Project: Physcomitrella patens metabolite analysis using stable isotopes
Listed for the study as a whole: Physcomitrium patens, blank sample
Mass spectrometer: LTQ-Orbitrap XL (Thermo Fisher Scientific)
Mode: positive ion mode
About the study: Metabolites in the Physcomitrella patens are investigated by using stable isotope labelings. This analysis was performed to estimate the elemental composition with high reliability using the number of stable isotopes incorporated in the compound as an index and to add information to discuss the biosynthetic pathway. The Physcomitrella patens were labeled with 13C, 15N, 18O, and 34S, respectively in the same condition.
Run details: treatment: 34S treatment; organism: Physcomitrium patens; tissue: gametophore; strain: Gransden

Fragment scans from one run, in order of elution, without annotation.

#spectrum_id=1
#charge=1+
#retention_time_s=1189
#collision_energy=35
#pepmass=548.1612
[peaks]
peak 282.080 / 24
peak 282.832 / 131
peak 377.148 / 241
peak 395.007 / 1000
peak 477.018 / 34
peak 495.087 / 74
peak 511.827 / 21
peak 512.964 / 381
peak 530.648 / 242

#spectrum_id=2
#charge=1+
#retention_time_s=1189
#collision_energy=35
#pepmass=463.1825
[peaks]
peak 188.077 / 128
peak 205.148 / 228
peak 334.152 / 1000
peak 445.216 / 45

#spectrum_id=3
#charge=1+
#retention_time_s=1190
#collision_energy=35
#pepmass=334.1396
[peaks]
peak 188.096 / 602
peak 205.105 / 1000
peak 316.074 / 44
peak 317.237 / 37

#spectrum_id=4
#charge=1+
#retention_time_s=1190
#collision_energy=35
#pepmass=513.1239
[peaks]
peak 147.097 / 280
peak 231.111 / 90
peak 265.126 / 1000
peak 377.059 / 217
peak 394.992 / 179
peak 409.123 / 137
peak 427.149 / 28
peak 469.250 / 31
peak 477.182 / 55
peak 495.099 / 533

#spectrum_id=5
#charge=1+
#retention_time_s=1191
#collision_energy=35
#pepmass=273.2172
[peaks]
peak 86.010 / 701
peak 112.054 / 612
peak 130.082 / 646
peak 132.010 / 655
peak 168.039 / 175
peak 186.066 / 1000
peak 187.085 / 164
peak 227.237 / 716
peak 228.278 / 148
peak 256.249 / 145

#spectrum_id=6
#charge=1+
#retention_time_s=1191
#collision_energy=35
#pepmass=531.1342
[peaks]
peak 282.827 / 204
peak 377.246 / 158
peak 394.461 / 107
peak 395.156 / 1000
peak 494.982 / 202
peak 508.794 / 65
peak 512.509 / 470
peak 513.156 / 901
peak 521.561 / 119
peak 522.197 / 208

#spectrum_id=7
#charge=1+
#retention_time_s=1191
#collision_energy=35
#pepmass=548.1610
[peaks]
peak 282.191 / 43
peak 282.918 / 127
peak 377.075 / 230
peak 395.054 / 1000
peak 477.001 / 37
peak 494.941 / 85
peak 512.208 / 33
peak 512.998 / 359
peak 530.009 / 62
peak 530.699 / 203

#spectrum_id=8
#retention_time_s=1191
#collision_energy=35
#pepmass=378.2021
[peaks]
peak 146.034 / 496
peak 174.176 / 1000
peak 192.140 / 138
peak 202.097 / 246
peak 332.319 / 236
peak 350.297 / 379
peak 360.133 / 183
peak 364.681 / 727
peak 369.083 / 479
peak 369.715 / 621

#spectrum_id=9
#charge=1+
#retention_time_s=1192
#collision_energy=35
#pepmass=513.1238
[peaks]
peak 147.032 / 262
peak 227.135 / 27
peak 231.114 / 108
peak 265.118 / 1000
peak 331.101 / 31
peak 377.083 / 213
peak 395.131 / 173
peak 409.124 / 142
peak 477.064 / 71
peak 495.020 / 542

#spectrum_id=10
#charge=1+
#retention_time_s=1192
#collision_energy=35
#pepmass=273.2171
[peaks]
peak 86.054 / 597
peak 112.108 / 583
peak 129.997 / 535
peak 132.135 / 472
peak 186.085 / 1000
peak 187.137 / 85
peak 196.112 / 95
peak 214.219 / 93
peak 228.274 / 70
peak 256.113 / 89

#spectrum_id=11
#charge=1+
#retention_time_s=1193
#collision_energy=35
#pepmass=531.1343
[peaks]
peak 282.927 / 153
peak 377.216 / 148
peak 394.423 / 79
peak 395.039 / 958
peak 402.185 / 65
peak 495.282 / 160
peak 512.211 / 158
peak 513.034 / 1000
peak 521.666 / 113
peak 522.350 / 119

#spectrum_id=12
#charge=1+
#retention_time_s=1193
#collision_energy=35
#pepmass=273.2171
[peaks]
peak 86.033 / 540
peak 87.094 / 232
peak 112.037 / 381
peak 113.131 / 263
peak 130.005 / 536
peak 132.171 / 366
peak 169.126 / 164
peak 186.089 / 448
peak 187.108 / 1000
peak 228.239 / 770

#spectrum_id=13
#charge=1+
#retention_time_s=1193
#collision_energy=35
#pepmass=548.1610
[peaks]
peak 282.841 / 131
peak 377.158 / 218
peak 395.063 / 1000
peak 477.135 / 35
peak 495.043 / 91
peak 512.382 / 58
peak 513.011 / 336
peak 529.393 / 24
peak 530.674 / 214

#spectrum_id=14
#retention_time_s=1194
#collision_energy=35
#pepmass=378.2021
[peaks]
peak 146.157 / 457
peak 174.143 / 1000
peak 192.087 / 120
peak 202.136 / 191
peak 237.110 / 118
peak 309.270 / 122
peak 318.201 / 256
peak 332.314 / 164
peak 350.255 / 367
peak 360.139 / 167

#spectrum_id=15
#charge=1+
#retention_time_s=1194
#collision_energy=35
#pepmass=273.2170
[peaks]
peak 86.090 / 805
peak 112.053 / 707
peak 130.051 / 823
peak 132.176 / 663
peak 133.165 / 75
peak 168.068 / 239
peak 186.047 / 1000
peak 187.073 / 212
peak 214.077 / 51
peak 227.269 / 901

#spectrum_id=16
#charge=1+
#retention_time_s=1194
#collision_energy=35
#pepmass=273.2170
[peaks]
peak 86.123 / 624
peak 112.057 / 466
peak 113.117 / 413
peak 130.109 / 541
peak 131.072 / 454
peak 132.060 / 507
peak 133.133 / 285
peak 186.113 / 558
peak 187.222 / 1000
peak 228.288 / 914

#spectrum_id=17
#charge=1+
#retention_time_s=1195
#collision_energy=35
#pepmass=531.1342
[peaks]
peak 282.866 / 151
peak 377.119 / 138
peak 384.277 / 68
peak 395.203 / 838
peak 487.337 / 47
peak 494.837 / 159
peak 503.162 / 63
peak 512.378 / 189
peak 513.139 / 1000
peak 522.087 / 180

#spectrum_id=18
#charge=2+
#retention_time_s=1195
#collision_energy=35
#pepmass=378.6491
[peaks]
peak 146.159 / 32
peak 174.168 / 56
peak 304.251 / 23
peak 318.257 / 63
peak 355.755 / 20
peak 364.744 / 279
peak 369.688 / 1000

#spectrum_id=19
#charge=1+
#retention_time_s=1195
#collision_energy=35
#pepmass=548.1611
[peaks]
peak 273.227 / 48
peak 274.284 / 84
peak 275.294 / 50
peak 282.774 / 136
peak 377.114 / 244
peak 395.042 / 1000
peak 495.111 / 69
peak 512.328 / 71
peak 513.044 / 352
peak 530.600 / 257

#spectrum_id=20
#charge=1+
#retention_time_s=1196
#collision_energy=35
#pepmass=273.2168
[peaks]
peak 86.108 / 649
peak 112.106 / 727
peak 113.076 / 69
peak 130.063 / 710
peak 132.137 / 607
peak 168.067 / 153
peak 186.069 / 1000
peak 187.166 / 102
peak 214.154 / 89
peak 227.280 / 740

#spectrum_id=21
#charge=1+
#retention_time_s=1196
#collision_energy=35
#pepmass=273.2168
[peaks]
peak 86.053 / 557
peak 87.075 / 396
peak 112.089 / 494
peak 113.101 / 378
peak 130.035 / 604
peak 131.070 / 418
peak 132.093 / 426
peak 169.127 / 198
peak 186.119 / 515
peak 187.171 / 1000

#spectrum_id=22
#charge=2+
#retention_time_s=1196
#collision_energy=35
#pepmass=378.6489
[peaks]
peak 146.092 / 24
peak 174.019 / 52
peak 304.399 / 23
peak 318.162 / 68
peak 355.741 / 37
peak 360.079 / 27
peak 364.737 / 319
peak 369.672 / 1000
peak 519.207 / 22

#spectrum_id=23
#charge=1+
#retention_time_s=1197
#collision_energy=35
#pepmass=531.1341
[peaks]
peak 282.907 / 189
peak 385.155 / 195
peak 395.140 / 729
peak 402.022 / 182
peak 487.225 / 214
peak 494.943 / 187
peak 512.566 / 792
peak 513.248 / 1000
peak 522.065 / 748
peak 522.886 / 192

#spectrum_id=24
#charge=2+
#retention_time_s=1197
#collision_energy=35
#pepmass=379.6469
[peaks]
peak 309.375 / 29
peak 318.365 / 89
peak 356.455 / 33
peak 365.027 / 197
peak 365.807 / 238
peak 370.422 / 1000
peak 371.235 / 26

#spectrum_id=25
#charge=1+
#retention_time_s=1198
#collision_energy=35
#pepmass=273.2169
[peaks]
peak 86.070 / 687
peak 112.053 / 668
peak 130.074 / 672
peak 131.130 / 63
peak 132.071 / 572
peak 186.072 / 1000
peak 187.139 / 80
peak 196.150 / 72
peak 214.112 / 68
peak 227.236 / 606

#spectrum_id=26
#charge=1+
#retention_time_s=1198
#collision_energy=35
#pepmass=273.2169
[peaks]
peak 86.057 / 638
peak 87.063 / 467
peak 112.081 / 390
peak 113.104 / 355
peak 130.005 / 618
peak 132.166 / 438
peak 133.086 / 317
peak 186.096 / 411
peak 187.169 / 1000
peak 228.193 / 909

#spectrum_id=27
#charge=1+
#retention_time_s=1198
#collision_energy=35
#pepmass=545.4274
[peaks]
peak 273.228 / 1000

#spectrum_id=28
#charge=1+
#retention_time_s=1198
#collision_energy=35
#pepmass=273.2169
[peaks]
peak 86.036 / 651
peak 112.106 / 363
peak 130.050 / 388
peak 131.072 / 318
peak 132.177 / 632
peak 133.164 / 309
peak 185.984 / 308
peak 187.082 / 623
peak 188.229 / 1000
peak 229.256 / 664

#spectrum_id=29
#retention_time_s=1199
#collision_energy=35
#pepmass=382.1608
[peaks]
peak 320.223 / 76
peak 338.185 / 1000

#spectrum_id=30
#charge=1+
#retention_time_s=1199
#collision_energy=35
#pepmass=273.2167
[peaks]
peak 86.065 / 796
peak 112.071 / 603
peak 130.009 / 753
peak 131.137 / 58
peak 132.122 / 593
peak 168.212 / 145
peak 186.079 / 1000
peak 187.153 / 138
peak 214.057 / 83
peak 227.198 / 586

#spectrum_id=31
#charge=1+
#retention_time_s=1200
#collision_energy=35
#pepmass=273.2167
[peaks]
peak 86.097 / 553
peak 87.083 / 305
peak 112.107 / 414
peak 113.028 / 322
peak 130.020 / 636
peak 132.158 / 426
peak 133.118 / 321
peak 186.129 / 467
peak 187.168 / 1000
peak 228.276 / 915

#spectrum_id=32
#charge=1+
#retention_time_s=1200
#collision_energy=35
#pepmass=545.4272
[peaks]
peak 273.239 / 1000

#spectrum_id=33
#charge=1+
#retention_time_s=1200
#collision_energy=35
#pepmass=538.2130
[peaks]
peak 272.184 / 60
peak 290.149 / 1000
peak 475.941 / 48
peak 520.034 / 90

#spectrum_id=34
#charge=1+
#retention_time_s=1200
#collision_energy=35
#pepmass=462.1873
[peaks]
peak 444.197 / 1000

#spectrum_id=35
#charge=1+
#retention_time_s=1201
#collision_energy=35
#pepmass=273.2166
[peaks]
peak 86.072 / 775
peak 130.014 / 826
peak 132.104 / 570
peak 168.092 / 184
peak 186.061 / 1000
peak 187.231 / 117
peak 196.100 / 35
peak 214.176 / 116
peak 227.234 / 792
peak 228.275 / 93

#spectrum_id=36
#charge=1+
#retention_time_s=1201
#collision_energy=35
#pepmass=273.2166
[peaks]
peak 86.029 / 479
peak 87.023 / 374
peak 112.105 / 411
peak 130.069 / 417
peak 131.113 / 486
peak 132.089 / 444
peak 133.131 / 337
peak 186.086 / 371
peak 187.173 / 1000
peak 228.242 / 927

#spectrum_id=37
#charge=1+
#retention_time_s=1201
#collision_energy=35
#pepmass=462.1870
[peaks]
peak 444.231 / 1000

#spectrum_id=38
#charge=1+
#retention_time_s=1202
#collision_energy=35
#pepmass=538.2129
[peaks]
peak 272.163 / 55
peak 290.156 / 1000
peak 475.897 / 53
peak 520.109 / 79

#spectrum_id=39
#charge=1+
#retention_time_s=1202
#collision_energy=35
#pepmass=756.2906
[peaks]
peak 472.293 / 53
peak 480.263 / 88
peak 589.260 / 48
peak 591.332 / 38
peak 607.397 / 66
peak 617.285 / 284
peak 635.105 / 693
peak 710.293 / 83
peak 720.269 / 180
peak 738.224 / 1000

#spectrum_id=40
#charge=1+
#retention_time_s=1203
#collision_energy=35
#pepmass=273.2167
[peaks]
peak 112.121 / 602
peak 130.113 / 726
peak 132.158 / 519
peak 133.012 / 45
peak 168.114 / 154
peak 186.098 / 1000
peak 187.223 / 138
peak 196.039 / 64
peak 214.028 / 48
peak 227.233 / 710

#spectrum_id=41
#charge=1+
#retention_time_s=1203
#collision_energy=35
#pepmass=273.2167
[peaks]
peak 86.050 / 685
peak 112.110 / 525
peak 113.085 / 324
peak 130.021 / 441
peak 131.040 / 388
peak 133.176 / 295
peak 186.076 / 371
peak 187.117 / 1000
peak 215.143 / 166
peak 228.259 / 966

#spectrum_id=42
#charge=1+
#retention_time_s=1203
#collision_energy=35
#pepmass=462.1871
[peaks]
peak 444.241 / 1000

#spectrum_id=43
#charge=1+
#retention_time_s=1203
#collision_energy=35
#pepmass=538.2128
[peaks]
peak 272.158 / 56
peak 290.140 / 1000
peak 475.864 / 42
peak 519.914 / 91

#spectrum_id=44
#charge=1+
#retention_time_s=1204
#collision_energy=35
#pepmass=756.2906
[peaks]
peak 472.296 / 56
peak 480.197 / 94
peak 589.200 / 43
peak 591.236 / 44
peak 607.262 / 77
peak 617.179 / 306
peak 635.079 / 646
peak 710.197 / 104
peak 720.234 / 191
peak 738.196 / 1000

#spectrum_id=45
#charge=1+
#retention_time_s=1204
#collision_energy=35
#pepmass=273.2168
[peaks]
peak 86.100 / 620
peak 112.034 / 744
peak 130.077 / 689
peak 132.114 / 545
peak 168.070 / 76
peak 172.105 / 57
peak 186.124 / 1000
peak 187.114 / 111
peak 227.222 / 645
peak 255.076 / 49

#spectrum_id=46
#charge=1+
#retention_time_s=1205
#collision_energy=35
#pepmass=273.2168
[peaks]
peak 86.106 / 632
peak 113.130 / 283
peak 130.054 / 640
peak 132.105 / 350
peak 133.055 / 358
peak 169.163 / 154
peak 186.091 / 477
peak 187.190 / 1000
peak 215.096 / 105
peak 228.285 / 913

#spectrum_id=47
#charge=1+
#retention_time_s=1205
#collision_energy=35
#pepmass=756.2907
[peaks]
peak 472.287 / 49
peak 480.235 / 84
peak 589.304 / 39
peak 591.210 / 36
peak 607.179 / 85
peak 617.173 / 290
peak 635.160 / 601
peak 710.289 / 80
peak 720.301 / 167
peak 738.173 / 1000

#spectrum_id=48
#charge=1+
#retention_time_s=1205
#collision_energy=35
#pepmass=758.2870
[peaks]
peak 472.229 / 72
peak 480.200 / 97
peak 617.210 / 313
peak 618.232 / 120
peak 635.130 / 603
peak 636.105 / 242
peak 712.256 / 86
peak 722.286 / 173
peak 739.233 / 583
peak 740.195 / 1000

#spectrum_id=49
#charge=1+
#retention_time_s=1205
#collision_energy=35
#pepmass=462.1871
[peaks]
peak 444.202 / 1000

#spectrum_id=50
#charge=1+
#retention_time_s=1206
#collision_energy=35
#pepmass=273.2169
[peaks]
peak 86.094 / 648
peak 86.904 / 47
peak 112.042 / 597
peak 130.083 / 689
peak 132.155 / 495
peak 168.205 / 158
peak 186.149 / 1000
peak 196.000 / 50
peak 227.266 / 804
peak 254.111 / 45

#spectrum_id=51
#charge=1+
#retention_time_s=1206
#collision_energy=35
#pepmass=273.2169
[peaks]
peak 86.027 / 574
peak 87.107 / 344
peak 112.050 / 533
peak 113.117 / 347
peak 130.046 / 507
peak 131.022 / 321
peak 169.145 / 189
peak 186.218 / 579
peak 187.093 / 1000
peak 256.229 / 129

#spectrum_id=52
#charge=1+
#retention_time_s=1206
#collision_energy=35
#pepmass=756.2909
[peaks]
peak 472.305 / 58
peak 480.167 / 84
peak 589.180 / 47
peak 591.342 / 42
peak 607.193 / 73
peak 617.198 / 291
peak 635.147 / 590
peak 710.231 / 102
peak 720.219 / 160
peak 738.239 / 1000

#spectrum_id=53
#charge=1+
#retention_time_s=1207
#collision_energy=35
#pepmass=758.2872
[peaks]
peak 480.190 / 122
peak 617.208 / 384
peak 618.227 / 166
peak 635.195 / 751
peak 636.171 / 325
peak 712.220 / 121
peak 721.244 / 96
peak 722.295 / 194
peak 739.393 / 835
peak 740.256 / 1000

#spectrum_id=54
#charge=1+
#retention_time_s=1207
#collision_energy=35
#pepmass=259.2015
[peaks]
peak 100.030 / 1000

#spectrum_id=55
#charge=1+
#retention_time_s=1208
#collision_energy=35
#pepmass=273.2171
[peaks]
peak 86.065 / 770
peak 112.067 / 674
peak 113.021 / 81
peak 130.041 / 571
peak 132.112 / 692
peak 168.071 / 299
peak 186.040 / 1000
peak 187.020 / 106
peak 213.990 / 86
peak 227.258 / 749

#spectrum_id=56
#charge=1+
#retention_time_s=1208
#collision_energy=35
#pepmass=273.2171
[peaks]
peak 86.111 / 646
peak 87.043 / 373
peak 112.023 / 421
peak 113.130 / 317
peak 130.035 / 564
peak 131.086 / 384
peak 132.136 / 457
peak 186.142 / 511
peak 187.172 / 1000
peak 228.289 / 754

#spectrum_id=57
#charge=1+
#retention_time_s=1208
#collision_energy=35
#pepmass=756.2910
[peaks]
peak 472.228 / 57
peak 480.162 / 84
peak 589.212 / 46
peak 591.342 / 35
peak 607.377 / 63
peak 617.193 / 318
peak 635.158 / 676
peak 710.260 / 95
peak 720.294 / 161
peak 738.195 / 1000

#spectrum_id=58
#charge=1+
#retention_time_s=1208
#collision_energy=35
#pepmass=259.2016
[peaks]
peak 100.080 / 1000

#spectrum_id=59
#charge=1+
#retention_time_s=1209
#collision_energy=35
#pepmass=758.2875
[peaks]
peak 480.217 / 99
peak 617.246 / 361
peak 618.250 / 118
peak 635.112 / 682
peak 636.168 / 303
peak 712.274 / 94
peak 721.357 / 88
peak 722.304 / 144
peak 739.233 / 495
peak 740.197 / 1000

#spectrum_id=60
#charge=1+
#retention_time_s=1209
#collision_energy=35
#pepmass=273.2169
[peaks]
peak 87.114 / 39
peak 112.076 / 632
peak 130.113 / 554
peak 132.144 / 506
peak 186.085 / 1000
peak 187.204 / 68
peak 214.261 / 89
peak 227.247 / 643
peak 228.258 / 77
